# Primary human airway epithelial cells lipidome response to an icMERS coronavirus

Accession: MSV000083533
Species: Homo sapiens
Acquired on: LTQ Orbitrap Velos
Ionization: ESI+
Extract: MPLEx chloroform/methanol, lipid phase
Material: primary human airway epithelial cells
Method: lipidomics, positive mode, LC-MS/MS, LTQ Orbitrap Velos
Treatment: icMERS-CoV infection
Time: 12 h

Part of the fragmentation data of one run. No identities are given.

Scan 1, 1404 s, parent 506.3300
mz,intensity
365.3636,999
488.3399,146

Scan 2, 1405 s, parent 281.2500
mz,intensity
109.1120,33
123.0529,59
127.0892,29
137.0329,65
151.0822,89
155.0703,59
161.1705,25
165.1023,97
169.0932,77
177.1830,29
179.1216,85
183.0912,72
197.0850,116
206.0858,36
207.1000,181
211.1080,92
225.0793,58
235.2192,538
245.2022,156
246.1841,69
263.2162,999
264.2486,152

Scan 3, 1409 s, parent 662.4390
mz,intensity
184.0598,999
184.9305,23
398.2603,21
564.5265,109
644.5384,88
645.5447,39

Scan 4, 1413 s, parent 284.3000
mz,intensity
81.0677,262
95.0938,306
108.1281,54
112.1525,70
126.1179,60
135.0921,64
177.2029,62
186.1999,57
200.0810,161
202.1438,69
206.2176,54
213.2710,91
223.1373,62
224.2667,973
225.2664,271
238.2407,143
242.2842,109
248.3083,343
252.3110,154
265.2859,386
267.2994,999
268.3061,63

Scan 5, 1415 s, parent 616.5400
mz,intensity
140.1080,27
460.4840,32
461.5030,76
475.4800,51
476.4758,242
477.4499,105
502.4962,255
503.4910,999
504.4829,391
600.5833,26

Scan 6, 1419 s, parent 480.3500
mz,intensity
104.1159,122
181.0563,76
184.1818,33
240.2429,145
281.1457,30
339.3587,803
419.5028,37
420.4082,31
421.4155,50
422.2281,23
436.4953,20
444.4796,28
445.3866,20
461.4451,79
462.3755,999
463.4070,167
472.0091,31

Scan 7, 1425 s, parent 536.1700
mz,intensity
149.0449,365
167.0554,122
184.0734,52
221.0842,86
223.0637,89
239.0947,61
281.0512,483
297.0817,23
299.0618,999
326.9670,21
341.0175,67
344.9761,111
359.0285,157
393.3006,21
394.3042,28
395.3065,102
415.0364,530
417.8573,21
476.8702,43
503.1074,123

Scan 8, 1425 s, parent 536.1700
mz,intensity
281.0180,185
393.3344,45
394.3519,71
395.3360,196
503.1360,337
517.5963,33
519.1254,999
520.0560,21

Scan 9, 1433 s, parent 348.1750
mz,intensity
132.1484,66
195.2003,103
196.2347,211
204.1912,65
209.1837,136
220.1215,75
227.2172,73
229.1869,71
241.1942,61
269.3145,66
292.2055,66
293.1057,97
301.2712,68
306.2715,92
307.0887,104
313.1459,425
314.3328,88
315.2713,73
320.3715,73
329.1093,76
330.2641,760
331.2549,999

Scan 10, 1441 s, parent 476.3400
mz,intensity
347.2903,26
364.4004,52
403.2760,413
420.3351,52
441.4301,33
458.5234,157
459.3755,999

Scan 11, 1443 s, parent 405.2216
mz,intensity
121.0648,21
207.1131,999
207.8364,24
283.2474,71
284.2717,39
387.3333,166
388.3214,23

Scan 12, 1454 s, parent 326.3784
mz,intensity
123.1463,30
194.1144,26
205.0603,94
206.1712,138
207.1818,136
222.2007,28
251.1250,53
265.2452,50
266.2835,44
267.2922,138
273.2995,29
281.2854,55
290.3377,142
291.2825,437
298.3134,999
299.2449,39
308.2755,888
309.2545,206

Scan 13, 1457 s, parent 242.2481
mz,intensity
102.1324,54
115.0888,58
122.1080,34
127.0822,71
129.1190,57
164.1519,42
167.1172,66
181.1942,126
182.1026,247
182.9903,112
184.1066,32
186.0386,475
197.1981,97
198.0461,35
199.0432,113
200.2320,254
224.2090,999
225.1811,631

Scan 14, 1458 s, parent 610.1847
mz,intensity
149.0448,159
167.0554,54
184.0734,34
221.0843,232
225.0431,27
239.0949,166
266.9990,26
281.0513,101
285.0097,274
292.2024,36
299.0619,233
344.9763,49
355.0699,999
373.0802,24
400.9846,103
415.0364,102
418.9953,79
489.0556,24

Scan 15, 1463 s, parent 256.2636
mz,intensity
138.1805,24
140.1766,33
144.1040,54
156.1099,29
157.2053,39
168.1931,43
185.2197,32
194.8853,29
196.2250,75
197.1894,43
198.1936,39
210.2266,26
214.2484,80
238.1498,999
239.2085,382

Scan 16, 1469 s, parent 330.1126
mz,intensity
74.0929,632
131.1688,30
169.1505,24
203.0673,24
209.1579,159
210.1199,234
233.1433,27
270.3078,97
272.2495,57
274.2617,29
285.2505,45
312.2538,999
313.3222,301

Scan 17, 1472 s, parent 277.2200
mz,intensity
81.0592,72
123.1042,94
132.1729,229
135.0836,138
137.1377,110
146.1224,860
149.1840,147
151.0895,527
161.1453,200
163.1541,152
165.0796,316
165.9373,114
175.0958,249
192.9591,88
195.2154,112
203.1002,425
219.2050,158
221.0175,133
235.1582,80
241.2543,180
259.1577,999
260.2081,180

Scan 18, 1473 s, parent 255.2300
mz,intensity
111.1353,27
139.1647,26
157.1603,30
167.0999,22
185.2323,53
195.1612,83
199.1187,33
209.2226,40
219.2269,218
237.2622,999
238.2169,53

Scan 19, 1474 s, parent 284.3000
mz,intensity
81.1110,34
109.1132,43
111.1308,83
137.0336,77
139.1799,41
157.1890,32
163.0687,36
178.1192,33
184.1532,33
200.0292,39
207.0771,39
225.2789,43
238.2769,98
242.2881,59
243.0475,43
248.2245,108
249.2026,54
251.2151,33
254.3145,347
266.1952,999
267.1450,334
267.7954,37

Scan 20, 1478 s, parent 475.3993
mz,intensity
136.9144,22
209.2462,57
281.2594,25
291.3452,22
321.3181,231
322.3045,51
337.4138,36
345.1852,26
355.4157,38
363.3268,999
364.3512,192
398.2873,24
403.4653,90
415.3755,49
417.4499,41
419.2949,193
439.4084,49
456.3586,22
457.3972,440
458.3365,143
460.5162,186
461.4609,73

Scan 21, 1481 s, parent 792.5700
mz,intensity
532.5507,29
605.6669,105
606.6362,171
607.6446,999
608.3653,23
672.6179,48
731.3340,36
732.6459,24
733.6731,33
734.8019,24
774.6353,56
775.5854,26
792.5706,119

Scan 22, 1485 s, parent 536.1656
mz,intensity
104.1071,32
117.0699,30
149.0450,465
167.0556,176
184.0734,81
221.0844,86
223.0637,88
225.0429,40
239.0950,66
281.0514,472
299.0620,999
326.9658,38
341.0179,59
344.9766,226
355.0706,22
359.0289,148
415.0367,373
417.8577,35
476.8713,22

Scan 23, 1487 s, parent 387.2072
mz,intensity
123.1469,68
219.2408,49
221.2184,44
247.2878,56
255.2886,123
259.2697,38
265.1849,52
271.3169,50
309.2548,175
313.2574,58
327.3560,184
331.1831,610
332.1239,41
341.3392,56
343.4171,37
345.1685,69
346.2915,67
352.3793,51
359.4280,97
369.4034,851
370.3853,999
371.2928,49

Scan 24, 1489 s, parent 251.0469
mz,intensity
105.1295,41
117.1515,82
123.0886,101
125.0613,39
129.1647,37
133.1412,37
139.1337,33
149.1206,30
151.1572,41
163.1826,32
175.1252,151
191.0634,79
193.0806,43
195.1228,70
205.1660,101
207.1332,30
209.0918,73
215.2130,114
223.1577,49
232.1766,68
233.1570,999
234.0438,44

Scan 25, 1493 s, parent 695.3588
mz,intensity
184.0644,193
337.2605,105
415.3340,107
510.4529,144
564.4470,144
571.5287,295
575.5537,148
580.6000,127
583.4092,146
594.5493,108
597.6409,713
619.6090,294
621.4091,178
635.1357,280
637.5616,219
639.3689,496
651.5511,155
659.5167,203
676.6804,270
677.4636,999
678.4319,588
686.5226,281

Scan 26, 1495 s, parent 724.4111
mz,intensity
541.4312,74
594.4702,77
599.6173,110
600.7349,120
603.6302,182
604.5699,142
611.6099,83
625.6238,999
626.6063,563
637.4197,406
638.4970,84
663.3966,73
664.4904,145
665.5328,242
674.5338,86
675.5886,110
681.5267,110
690.6316,147
692.5352,164
705.7850,151
706.5698,636
707.6171,352

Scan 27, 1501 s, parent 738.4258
mz,intensity
544.4751,268
551.4200,131
576.4834,131
610.1017,182
617.9011,113
637.3911,220
640.6890,286
651.7050,143
659.5315,161
660.5903,185
662.8700,133
664.3872,281
677.9789,155
679.4857,372
680.4420,174
682.2905,172
688.6245,119
704.5631,123
708.1868,210
720.5182,999
721.3997,276
729.5282,169

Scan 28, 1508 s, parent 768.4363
mz,intensity
368.2366,99
460.2060,94
468.4185,120
523.6233,85
607.0597,86
618.0900,103
627.6895,539
639.6576,107
641.5517,96
659.4983,190
660.3966,236
683.7399,187
699.9791,122
708.6663,112
709.6945,999
710.7462,161
715.4829,111
725.6722,170
746.9902,91
750.7334,611
751.6259,476
760.2589,232

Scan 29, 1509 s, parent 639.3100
mz,intensity
337.0236,23
338.0273,30
339.0284,23
393.0856,40
394.0899,74
395.0919,62
471.1234,23
526.1846,135
527.1870,266
582.2463,217
583.2496,999
639.3124,167

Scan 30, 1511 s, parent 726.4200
mz,intensity
337.3965,65
364.3735,102
390.4155,60
605.9312,195
606.8876,69
627.6649,999
628.6721,662
637.4471,690
638.4385,114
659.4825,148
666.6476,947
667.6821,522
668.6841,82
677.6521,138
680.5753,71
682.8245,59
691.5876,78
692.6940,169
699.4358,287
707.9258,252
708.7720,375
709.5270,110

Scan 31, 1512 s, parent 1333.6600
mz,intensity
278.9667,121
425.8068,66
592.5839,173
633.5192,367
756.4489,247
837.5427,367
859.8658,999
873.9574,610
881.6556,742
915.7653,309
929.3475,706
1015.3748,170
1084.2751,127
1220.5795,389
1262.1304,412
1315.3314,865
1321.3866,182

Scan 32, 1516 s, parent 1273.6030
mz,intensity
469.3201,20
525.2950,115
581.3919,296
637.3792,999
638.3219,29
1255.5072,26

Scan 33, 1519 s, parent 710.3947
mz,intensity
184.1235,45
428.3391,43
441.2544,36
525.5892,66
569.5713,33
575.2056,33
595.5009,84
610.5522,61
611.5850,34
637.4280,999
650.6101,70
651.4951,72
652.5690,57
654.3433,37
661.5883,34
673.8152,32
675.5603,36
678.6615,44
691.8947,120
692.5281,241
693.6107,240
701.7845,91

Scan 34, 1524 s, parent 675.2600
mz,intensity
184.0465,845
335.2111,88
461.3638,108
485.3899,85
524.3270,151
545.5437,117
563.4482,128
577.6060,141
614.6311,118
615.5319,247
616.5700,120
617.5754,183
619.3435,138
631.4182,151
639.6520,113
640.5288,145
643.6603,90
656.5928,106
657.5057,999
658.5051,293
666.3429,124
667.2652,162

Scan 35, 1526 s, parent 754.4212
mz,intensity
364.3352,175
390.3300,189
391.3660,82
392.4490,89
472.3251,66
571.6754,210
593.4302,74
634.8822,73
637.5082,76
656.7391,93
659.4739,125
660.4003,71
680.7864,82
694.9119,150
695.5763,999
696.5201,169
698.3121,70
703.1161,64
711.4496,67
736.5084,457
737.5555,177
745.7151,97

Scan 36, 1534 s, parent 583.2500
mz,intensity
525.3799,176
526.3049,999
527.2410,401
539.3636,97
540.3729,39

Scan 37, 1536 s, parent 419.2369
mz,intensity
117.0423,264
181.1115,32
193.0865,168
219.1401,69
221.1407,464
297.1525,999
297.7546,62
299.2329,20
323.1952,28
401.3346,69

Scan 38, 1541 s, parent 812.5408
mz,intensity
184.0795,90
207.9977,811
454.3976,65
548.5092,37
604.8019,22
605.6641,999
606.4952,23
627.6393,607
645.7197,61
714.6985,440
725.6089,925
727.6237,30
752.7047,36
753.7657,32
754.6897,20
794.6544,62
795.6417,49

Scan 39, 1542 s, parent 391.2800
mz,intensity
148.9595,326
167.0006,57
195.0674,241
245.2812,23
251.0326,999
251.8125,25
257.1912,332
261.2000,58
279.1435,391
331.1508,29
335.2735,20
345.3068,20
355.2320,23
364.3986,23
373.3568,170
374.2305,30

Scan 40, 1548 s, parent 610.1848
mz,intensity
149.0448,458
167.0554,174
184.0734,52
221.0842,474
225.0429,85
239.0947,380
266.9992,72
268.9780,38
281.0511,234
285.0096,985
299.0616,511
326.9640,36
344.9762,172
355.0698,999
359.0288,32
373.0816,24
400.9843,251
415.0359,86
418.9950,207

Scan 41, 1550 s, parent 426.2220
mz,intensity
232.2743,92
296.2619,51
313.3726,79
319.2739,97
322.2395,87
331.1263,77
334.1640,83
340.3064,61
348.3551,166
352.3816,71
363.2408,112
366.4250,156
367.4356,61
368.4357,141
382.1619,69
383.2302,55
390.4071,80
391.3137,104
407.8051,239
408.4460,755
409.3810,999
418.1029,62

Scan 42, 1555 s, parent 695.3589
mz,intensity
105.8841,55
116.0923,38
116.0946,39
184.0735,999
185.0767,110
258.1244,93
259.1305,92
304.1523,46
319.0355,60
356.1047,258
357.1082,265
376.2925,64
477.7662,46

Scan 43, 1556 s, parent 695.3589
mz,intensity
184.0551,178
311.2306,77
356.2142,390
357.1734,273
457.3052,144
491.3117,72
497.4924,103
510.5941,98
553.4214,87
571.6565,218
575.5767,139
597.6506,656
635.2675,227
636.4135,153
637.6771,114
649.5150,105
650.4344,85
660.5142,141
663.2558,158
677.4603,999
678.3516,374
686.4087,143

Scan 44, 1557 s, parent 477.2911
mz,intensity
269.2203,66
271.2426,95
301.2611,61
329.3072,66
355.3065,61
357.2570,664
359.3300,59
364.4222,61
373.2536,801
389.3480,59
401.4383,75
403.3992,91
417.3942,118
419.4135,169
420.3597,58
421.2628,293
435.3397,96
441.3092,114
458.5378,196
459.3774,999
460.4129,533
469.0106,77

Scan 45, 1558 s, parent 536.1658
mz,intensity
117.0698,54
149.0450,452
167.0556,175
221.0843,79
223.0637,95
225.0430,33
239.0949,64
281.0513,517
299.0619,999
326.9652,29
341.0179,62
344.9763,187
355.0692,22
359.0287,150
415.0366,445
476.8707,20
503.1086,31

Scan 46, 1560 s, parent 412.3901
mz,intensity
209.2663,45
239.1768,42
273.0970,67
281.2169,38
309.2575,82
313.3247,44
321.0730,45
325.2707,76
335.2479,164
336.2853,49
352.3440,200
353.3301,125
354.4373,114
356.3976,60
366.3429,83
367.3635,127
368.3934,135
376.4484,72
377.3045,115
380.4020,262
394.3313,999
395.3744,658

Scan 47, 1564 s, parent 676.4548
mz,intensity
184.0873,999
185.0139,167
396.2351,23
500.5200,24
536.5515,27
575.3762,22
579.5445,22
592.4442,34
617.4374,46
618.8648,38
659.5167,139
660.4003,46

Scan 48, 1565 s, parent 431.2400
mz,intensity
117.0688,401
193.2214,127
205.1744,146
207.0641,181
209.0117,113
219.1515,102
233.1690,151
235.1352,242
237.1873,622
247.1419,113
309.2555,256
311.2436,763
313.1894,128
319.0048,461
320.9772,999
325.2890,137
327.2455,92
335.2028,215
343.1510,361
353.2632,252
413.3345,998
414.3862,115

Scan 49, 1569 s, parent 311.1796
mz,intensity
105.0597,158
131.0889,24
143.0931,25
155.0984,23
167.0548,114
181.0910,129
193.0529,60
195.1526,27
205.1451,203
207.1611,80
219.0818,81
233.1066,999
275.3077,29
293.1483,89

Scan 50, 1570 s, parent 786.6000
mz,intensity
184.0087,999
184.9271,30
503.2698,22
522.4904,52
546.4537,27
601.5604,199
688.7271,35
699.7209,24
701.5405,46
726.5939,24
728.5538,52
768.4841,119
769.5673,78

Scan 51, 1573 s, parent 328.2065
mz,intensity
91.0545,27
98.9844,24
105.0337,74
105.0700,50
106.0369,36
106.0735,27
208.1207,20
210.1000,21
267.2684,999
310.3111,217
328.2053,186

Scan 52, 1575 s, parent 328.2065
mz,intensity
207.2151,30
208.1074,65
210.0970,36
222.2235,53
234.2050,45
250.2719,52
267.2430,999
268.0341,100
269.2078,26
282.3263,51
283.2447,45
284.3178,32
286.2761,32
310.3200,770
311.2507,234

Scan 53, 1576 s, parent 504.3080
mz,intensity
310.1776,69
311.3211,24
431.3246,39
443.3324,999
448.3863,23
461.3573,806
486.3730,175
487.4084,28

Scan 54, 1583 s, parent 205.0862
mz,intensity
107.1178,31
111.0787,140
135.0942,213
145.1872,190
146.9436,246
149.0690,948
163.0963,700
169.1256,41
177.1762,145
187.1564,999
188.2111,287
189.1844,48
200.1185,55
203.1542,33

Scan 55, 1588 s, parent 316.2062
mz,intensity
109.1329,45
117.0218,385
118.0545,283
175.0642,30
186.1045,55
188.0860,33
193.0795,46
194.1015,117
195.1023,34
196.1865,85
198.1991,37
231.0162,41
232.1758,35
242.2403,89
248.2216,34
256.0738,31
260.0857,171
264.0682,49
274.2365,63
281.2439,62
298.2615,999
299.0922,331

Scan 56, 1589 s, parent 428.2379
mz,intensity
181.1710,24
208.9766,27
232.1298,999
234.1307,110
248.2329,50
269.2523,30
270.2352,42
309.2805,226
316.2394,22
318.9150,241
324.3588,26
350.2536,39
368.3882,40
369.3928,110
370.2741,20
392.2680,21
409.6545,58
410.3987,141
411.3347,100

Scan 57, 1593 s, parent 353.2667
mz,intensity
95.0626,47
109.0244,114
123.0394,103
125.1121,36
137.1055,63
151.0780,137
165.0735,69
179.1699,37
191.1926,75
193.1981,91
207.1766,37
233.1905,49
265.1530,36
275.3203,47
293.1934,71
295.1557,67
307.2921,41
309.2808,84
317.3012,229
335.2406,505
336.1637,40
353.2626,999

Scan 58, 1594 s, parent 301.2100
mz,intensity
134.9962,58
141.1521,50
151.0910,64
187.1691,50
189.1422,203
217.1958,84
227.2214,136
230.2476,59
231.2668,208
241.1969,158
243.2198,86
245.2214,237
255.2189,193
256.1904,48
259.3270,149
265.1697,118
269.2602,46
271.1427,136
273.3388,74
283.3535,999
284.3459,216
294.2076,169

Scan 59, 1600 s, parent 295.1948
mz,intensity
123.1106,155
125.1160,35
137.0397,65
151.1606,89
167.0748,30
179.1602,33
181.2100,31
193.1949,118
196.2188,36
207.1382,92
209.1609,31
217.0643,272
235.1425,47
237.1697,53
249.2860,139
251.0771,31
253.1872,76
259.2298,121
263.3103,163
267.0545,37
277.2022,999
278.1728,85

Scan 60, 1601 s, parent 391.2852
mz,intensity
113.0697,313
148.9979,920
151.1989,27
167.0319,211
195.1993,75
211.2140,28
235.2018,240
251.1171,781
251.9373,30
259.1866,32
261.1822,164
279.1158,999
279.7703,36
307.2028,43
331.2699,53
333.2872,94
335.3399,28
345.3890,49
355.3882,34
363.3319,32
373.3071,606
374.2963,212

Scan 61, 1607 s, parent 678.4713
mz,intensity
184.0452,999
185.0317,150
401.2850,20
423.3513,40
505.4139,23
559.4561,35
581.6098,25
621.4296,51
661.3930,119
662.4428,161

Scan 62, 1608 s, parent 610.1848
mz,intensity
91.0577,28
120.0808,30
149.0451,447
167.0557,168
184.0732,32
221.0845,469
225.0431,81
239.0952,362
266.9997,78
268.9785,38
281.0516,257
285.0100,999
299.0622,496
326.9650,29
344.9768,170
355.0704,984
359.0291,31
371.2646,166
372.2672,40
400.9852,230
415.0373,80
418.9959,201

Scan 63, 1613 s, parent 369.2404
mz,intensity
209.1309,62
237.1873,48
241.0079,43
247.2342,94
249.2276,58
253.2245,41
265.1679,39
267.2975,50
279.1957,50
281.1719,117
295.2383,171
309.2472,160
310.1910,286
311.2257,79
313.2311,100
326.1148,44
327.1512,240
333.2541,42
341.2113,113
350.4247,61
351.3564,999
352.4123,67
